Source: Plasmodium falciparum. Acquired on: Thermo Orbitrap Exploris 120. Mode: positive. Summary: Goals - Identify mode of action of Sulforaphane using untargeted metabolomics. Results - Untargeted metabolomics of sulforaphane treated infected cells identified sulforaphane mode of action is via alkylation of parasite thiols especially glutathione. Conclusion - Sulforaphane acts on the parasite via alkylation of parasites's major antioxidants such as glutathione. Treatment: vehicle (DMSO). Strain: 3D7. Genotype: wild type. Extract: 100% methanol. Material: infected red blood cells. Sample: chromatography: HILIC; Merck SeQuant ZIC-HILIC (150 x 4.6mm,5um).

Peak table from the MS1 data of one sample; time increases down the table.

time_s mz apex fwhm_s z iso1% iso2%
500 780.850 1.5e6 9 2 73 -
500 477.234 1.4e6 25 - - -
500 855.476 8.9e5 15 - - -
500 955.903 6.9e5 24 - - -
500 81.977 4.7e5 24 - - -
500 627.433 4.3e5 94 - - -
500 372.205 4.0e5 12 - - -
501 760.870 4.5e5 6 - - -
501 79.701 3.7e5 22 - - -
501 327.170 3.4e5 7 - - -
501 760.758 1.0e6 8 - - -
501 76.076 6.1e5 8 - - -
502 88.076 6.4e5 5 - - -
502 292.133 5.0e5 17 - - -
502 853.329 4.4e5 7 - - -
502 243.101 3.5e5 9 - - -
503 239.076 1.1e6 13 - - -
503 203.081 1.1e6 36 - - -
503 131.118 6.1e5 35 - - -
503 715.805 4.8e5 23 - - -
503 211.593 3.7e5 9 - - -
503 836.852 3.1e5 7 - - -
503 845.843 2.3e5 12 2 151 -
504 239.091 1.5e6 5 - - -
505 1034.103 9.1e5 4 - - -
505 240.120 4.4e5 8 - - -
505 760.221 3.6e5 16 - - -
505 432.183 3.2e5 9 - - -
506 499.244 1.4e6 16 1 25 -
506 237.090 6.5e5 28 - - -
506 964.393 6.3e5 8 1 49 -
506 239.168 5.5e5 21 - - -
506 538.119 4.6e5 8 - - -
506 977.384 4.5e5 10 - - -
506 297.159 4.1e5 13 - - -
506 186.112 3.4e5 10 - - -
507 248.149 1.1e6 14 - - -
507 689.296 8.1e5 12 - - -
507 940.397 5.1e5 7 - - -
507 466.278 4.0e5 4 - - -
507 905.680 2.3e5 33 - - -
508 239.130 6.0e5 7 - - -
508 760.362 5.5e5 32 - - -
508 500.190 4.5e5 15 - - -
508 212.088 4.3e5 8 - - -
509 1025.944 5.5e5 7 2 88 -
509 356.185 3.5e5 10 - - -
509 690.289 3.1e5 8 - - -
509 453.314 3.0e5 5 - - -
510 688.293 2.2e6 62 - - -
510 975.385 1.8e6 59 1 46 -
510 906.894 7.7e5 8 2 99 -
510 425.207 7.2e5 13 - - -
510 820.847 5.7e5 7 - - -
510 537.788 4.8e5 6 - - -
510 213.095 4.1e5 13 - - -
510 734.278 3.8e5 6 - - -
510 998.684 3.5e5 13 1 72 -
511 342.169 1.9e6 73 - - -
511 289.158 1.4e6 15 2 44 -
511 162.076 1.0e6 11 - - -
511 787.845 8.1e5 5 - - -
511 400.175 6.6e5 12 - - -
511 577.309 5.8e5 12 - - -
511 455.217 5.2e5 13 - - -
511 327.170 5.1e5 10 - - -
511 679.546 4.9e5 20 - - -
511 453.193 4.0e5 10 - - -
511 788.346 3.6e5 9 - - -
511 80.037 3.3e5 14 - - -
511 699.256 2.6e5 19 - - -
511 570.423 2.5e5 15 - - -
511 212.108 2.4e5 5 - - -
512 511.761 9.1e5 13 2 58 -
512 684.783 5.4e5 6 - - -
512 701.318 2.6e5 10 - - -
512 526.874 2.4e5 5 - - -
512 327.206 8.0e5 10 - - -
512 355.223 3.3e5 123 - - -
512 860.385 2.5e5 7 - - -
512 245.149 2.4e5 6 - - -
512 83.060 2.3e5 39 - - -
512 698.544 2.2e5 53 - - -
513 710.275 7.2e5 10 1 39 -
513 855.602 5.8e5 16 - - -
513 948.374 4.2e5 6 - - -
513 172.116 3.8e5 60 - - -
513 801.685 3.7e5 25 - - -
513 372.206 2.7e5 5 - - -
513 566.428 2.3e5 11 - - -
514 261.088 2.3e6 16 - - -
514 230.248 2.1e6 39 - - -
514 556.265 1.0e6 10 1 20 -
514 194.085 9.2e5 78 - - -
514 212.088 7.5e5 6 - - -
514 137.046 6.8e5 16 - - -
514 340.246 5.5e5 14 - - -
514 679.473 5.5e5 204 - - -
514 454.848 3.8e5 21 - - -
514 227.168 3.1e5 5 - - -
514 855.226 2.9e5 17 - - -
514 399.191 2.8e5 12 - - -
514 385.185 2.3e5 11 - - -
515 536.250 4.0e5 8 - - -
515 679.481 3.5e5 7 - - -
515 465.213 3.3e5 10 - - -
515 783.573 3.0e5 45 - - -
515 504.329 2.5e5 13 - - -
516 212.102 8.7e5 71 - - -
516 600.405 6.7e5 175 - - -
516 472.176 5.4e5 13 - - -
516 463.219 4.2e5 14 - - -
516 269.088 4.2e5 11 - - -
516 843.731 2.6e5 17 - - -
516 235.165 2.4e5 10 - - -
517 790.623 9.3e5 20 - - -
517 227.183 3.8e5 33 - - -
517 455.250 3.6e5 20 - - -
517 190.107 3.4e5 60 - - -
517 786.165 3.4e5 13 - - -
517 680.013 2.7e5 21 - - -
517 340.774 2.5e5 10 - - -
518 762.600 1.6e6 29 - - -
518 595.276 8.0e5 10 1 25 -
518 514.313 5.2e5 13 - - -
518 684.382 4.6e5 16 - - -
518 84.510 4.5e5 31 - - -
518 748.275 4.5e5 13 - - -
518 808.585 4.2e5 28 - - -
518 343.234 3.3e5 17 - - -
518 791.563 3.1e5 18 - - -
518 812.615 2.7e5 28 1 68 -
518 75.725 2.3e5 165 - - -
518 716.523 2.2e5 41 - - -
519 298.151 8.8e5 14 1 13 -
519 644.362 7.6e5 10 1 37 -
519 732.554 4.1e5 34 - - -
519 775.605 3.4e5 31 - - -
519 683.264 2.8e5 13 - - -
520 529.254 6.4e5 10 - - -
520 276.101 5.2e5 16 - - -
520 855.098 3.7e5 8 - - -
520 406.170 3.4e5 8 - - -
520 370.234 2.8e5 17 - - -
520 229.182 2.7e5 6 - - -
520 454.367 2.2e5 6 - - -
521 811.669 4.0e5 28 1 51 -
521 578.274 2.6e5 63 - - -
521 748.584 2.5e5 39 - - -
521 358.270 2.3e5 14 - - -
522 785.588 3.5e5 23 - - -
522 841.716 3.5e5 34 1 50 -
522 736.576 3.2e5 17 - - -
522 412.183 2.4e5 9 - - -
523 212.101 7.6e5 13 - - -
523 810.602 5.7e5 27 - - -
523 359.229 5.1e5 13 - - -
523 398.204 4.4e5 13 - - -
523 977.256 3.1e5 6 - - -
523 259.165 2.3e5 28 - - -
523 747.272 9.0e5 14 - - -
523 759.573 7.0e5 28 - - -
523 343.190 6.1e5 15 - - -
523 782.569 5.2e5 33 - - -
523 704.579 4.7e5 38 - - -
523 340.270 4.6e5 19 - - -
523 161.092 4.2e5 18 - - -
523 319.169 3.7e5 15 - - -
523 731.606 3.7e5 22 - - -
523 788.544 2.5e5 66 - - -
523 977.543 2.4e5 14 - - -
523 228.123 2.3e5 60 - - -
524 355.172 7.0e5 15 - - -
524 439.183 6.9e5 16 - - -
524 817.707 5.9e5 54 - - -
524 132.105 3.1e5 5 - - -
524 809.589 2.7e5 40 - - -
524 566.261 2.6e5 10 - - -
524 557.785 2.2e5 15 - - -
525 684.582 6.4e5 11 - - -
525 139.050 4.5e5 19 - - -
525 760.869 4.1e5 8 - - -
525 684.783 3.9e5 11 - - -
525 300.278 3.9e5 22 - - -
525 212.084 3.7e5 9 - - -
525 812.544 3.6e5 52 - - -
525 453.308 2.4e5 14 - - -
526 340.272 6.5e5 49 - - -
526 383.218 4.7e5 149 - - -
526 811.605 3.5e5 23 - - -
526 747.573 3.4e5 41 - - -
526 744.554 3.3e5 44 - - -
526 375.239 3.3e5 25 - - -
526 228.117 2.9e5 17 - - -
526 370.110 2.3e5 18 - - -
526 285.743 2.3e5 12 - - -
527 340.246 6.6e5 34 - - -
527 227.168 4.0e5 11 - - -
527 382.201 2.4e5 17 - - -
528 212.089 7.9e5 22 - - -
